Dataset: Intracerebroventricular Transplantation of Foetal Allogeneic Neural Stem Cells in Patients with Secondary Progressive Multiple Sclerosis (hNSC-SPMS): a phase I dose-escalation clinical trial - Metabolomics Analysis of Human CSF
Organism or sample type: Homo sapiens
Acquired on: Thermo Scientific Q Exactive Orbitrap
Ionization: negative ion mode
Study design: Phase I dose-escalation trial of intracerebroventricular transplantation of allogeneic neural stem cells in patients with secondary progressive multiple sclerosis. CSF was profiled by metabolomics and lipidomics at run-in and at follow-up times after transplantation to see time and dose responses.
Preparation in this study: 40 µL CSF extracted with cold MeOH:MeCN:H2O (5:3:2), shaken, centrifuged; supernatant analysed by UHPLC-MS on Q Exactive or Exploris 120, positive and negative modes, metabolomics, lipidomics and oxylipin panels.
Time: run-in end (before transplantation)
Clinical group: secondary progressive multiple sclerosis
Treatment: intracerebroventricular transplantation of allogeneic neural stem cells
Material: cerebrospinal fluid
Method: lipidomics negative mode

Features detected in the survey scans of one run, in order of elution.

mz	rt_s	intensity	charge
743.3814	263	7.3e3	-
265.1483	263	5.7e4	-
155.9102	263	3.4e4	-
489.2497	263	2.7e4	-
173.8850	263	2.0e4	-
511.3587	263	1.9e4	-
165.0582	263	1.6e4	-
183.9303	263	1.6e4	-
501.0880	263	1.4e4	-
316.0754	263	1.3e4	-
337.9453	263	9.8e3	-
279.2334	263	8.5e3	-
177.1026	263	8.1e3	-
210.9310	263	2.9e4	-
573.1095	263	2.1e4	-
137.0266	263	1.6e4	-
403.0926	263	1.3e4	-
213.9259	263	1.1e4	-
270.2525	263	9.8e3	-
352.9449	263	8.5e3	-
232.9978	263	7.5e3	-
463.2347	264	2.2e4	-
340.2037	264	1.1e4	-
245.9839	264	8.9e3	-
224.0321	264	6.3e4	-
519.2969	264	1.8e4	-
567.0067	265	2.5e4	-
168.9133	265	1.8e4	-
646.1317	265	1.2e4	-
242.1399	265	7.9e3	-
582.3782	265	7.9e3	-
216.8803	265	2.2e4	-
299.2594	265	1.6e4	-
309.1747	265	1.4e4	-
503.2024	265	1.4e4	-
595.1011	265	1.3e4	-
704.5988	265	1.1e4	-
195.9691	265	9.3e3	-
330.0234	265	8.4e3	-
244.1555	265	8.4e3	-
